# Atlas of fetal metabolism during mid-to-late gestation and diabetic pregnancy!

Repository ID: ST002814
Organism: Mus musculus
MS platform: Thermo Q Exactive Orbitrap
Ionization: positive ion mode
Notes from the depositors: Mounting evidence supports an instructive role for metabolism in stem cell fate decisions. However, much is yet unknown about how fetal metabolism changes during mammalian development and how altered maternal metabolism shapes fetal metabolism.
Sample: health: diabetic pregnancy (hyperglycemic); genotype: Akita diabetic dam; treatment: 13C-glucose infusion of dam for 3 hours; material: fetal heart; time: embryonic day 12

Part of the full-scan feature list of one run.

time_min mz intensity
11.56 142.0521 7.3e3
11.56 375.9383 6.5e3
11.56 178.9032 5.7e3
11.56 226.9367 5.5e3
11.56 204.1599 3.6e3
11.61 606.0350 1.3e4
11.61 714.7280 1.1e4
11.61 136.9500 1.1e4
11.61 212.9860 4.6e3
11.61 223.9867 4.1e3
11.67 598.0688 2.2e5
11.67 251.1603 7.7e4
11.67 603.0251 7.3e4
11.67 405.0097 5.9e4
11.67 604.0889 4.5e4
11.67 601.0786 3.8e4
11.67 257.1804 3.1e4
11.67 120.9727 2.4e4
11.67 422.0362 2.4e4
11.67 625.0076 2.2e4
11.67 255.0979 1.6e4
11.67 609.0453 1.6e4
11.67 160.1083 1.3e4
11.67 581.0418 1.2e4
11.67 603.0852 1.2e4
11.67 618.9895 1.1e4
11.67 254.1701 9.1e3
11.67 346.9821 5.6e3
11.67 179.0107 5.4e3
11.67 191.1281 4.6e3
11.67 178.9865 4.4e3
11.67 104.0828 4.1e3
11.73 203.9561 2.2e4
11.73 261.1213 1.8e4
11.73 322.9101 7.3e3
11.73 78.9564 5.5e3
11.73 215.0767 4.9e3
11.73 100.0249 4.9e3
11.73 225.1962 4.8e3
11.73 351.9377 4.8e3
11.73 324.8990 4.7e3
11.73 197.1538 4.4e3
11.79 396.9165 7.7e3
11.79 212.0196 7.1e3
11.79 400.8877 7.1e3
11.79 244.9332 6.5e3
11.79 250.9945 6.0e3
11.79 188.0921 5.9e3
11.79 251.9784 5.0e3
11.79 251.0548 4.5e3
11.85 523.9987 2.8e4
11.85 274.9942 5.9e3
11.85 320.9695 5.6e3
11.85 288.1961 4.6e3
11.91 325.1607 1.4e5
11.91 487.2139 1.5e4
11.91 229.1548 9.6e3
11.97 139.0181 1.6e5
11.97 84.0812 4.1e4
11.97 347.1426 3.8e4
11.97 212.0721 1.3e4
11.97 204.1347 1.3e4
11.97 167.1069 8.2e3
11.97 346.0454 8.0e3
11.97 279.0934 7.3e3
11.97 156.1386 5.7e3
12.02 147.1064 1.2e5
12.02 147.1595 7.0e4
12.02 266.0790 4.6e4
12.02 320.2183 4.1e4
12.02 147.0997 3.6e4
12.02 147.1043 3.3e4
12.02 249.0674 2.4e4
12.02 326.2381 2.0e4
12.02 147.0862 1.8e4
12.02 345.0492 1.5e4
12.02 228.1192 1.5e4
12.02 435.1465 1.2e4
12.02 225.0903 1.2e4
12.02 169.1186 9.1e3
12.02 291.0792 8.7e3
12.02 427.0410 8.4e3
12.02 250.1016 8.3e3
12.02 243.1376 8.0e3
12.02 146.1178 7.7e3
12.02 183.1019 6.2e3
12.02 316.1619 6.0e3
12.02 153.1277 5.8e3
12.02 365.0357 5.5e3
12.02 481.0166 4.8e3
12.08 315.2005 1.3e5
12.08 191.1029 1.1e5
12.08 185.0690 1.0e5
12.08 315.1880 8.8e4
12.08 250.0512 8.3e4
12.08 337.1824 7.8e4
12.08 251.1354 7.5e4
12.08 226.0865 7.5e4
12.08 210.1090 7.0e4
12.08 331.1654 6.5e4
